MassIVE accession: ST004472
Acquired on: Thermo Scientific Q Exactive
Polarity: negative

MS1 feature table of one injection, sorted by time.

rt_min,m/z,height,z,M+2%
14.62,798.003,2.5e5,-,-
14.62,138.020,2.2e5,-,-
14.64,82.003,6.8e5,-,-
14.64,122.985,5.7e5,-,-
14.64,838.501,4.8e5,-,-
14.64,805.028,3.1e5,-,-
14.64,143.107,3.0e5,-,-
14.64,563.012,1.4e5,-,-
14.64,715.651,1.2e5,-,-
14.67,674.496,6.1e5,-,-
14.67,551.442,5.5e5,-,-
14.67,920.086,4.7e5,-,-
14.67,570.092,4.3e5,-,-
14.67,227.086,2.8e5,-,-
14.67,891.483,2.7e5,-,-
14.67,306.199,2.0e5,-,-
14.67,101.024,1.5e5,-,-
14.69,961.503,3.3e5,-,-
14.69,750.978,2.9e5,-,-
14.69,652.011,1.7e5,-,-
14.69,764.026,1.6e5,-,-
14.69,374.004,1.5e5,-,-
14.69,197.049,1.4e5,-,-
14.71,347.020,3.5e5,-,-
14.71,673.027,3.1e5,-,-
14.71,627.975,1.2e5,-,-
14.71,70.615,1.1e5,-,-
14.71,709.979,1.0e5,-,-
14.73,932.526,7.1e5,-,-
14.73,390.034,6.8e5,-,-
14.73,780.501,4.9e5,-,-
14.78,714.430,1.6e5,-,-
14.80,455.013,8.7e5,-,-
14.80,469.362,6.4e5,-,-
14.80,141.966,6.0e5,-,-
14.80,82.003,4.9e5,-,-
14.80,551.456,3.9e5,-,-
14.82,739.500,4.8e5,-,-
14.82,755.959,1.6e5,-,-
14.84,255.233,2.3e5,-,-
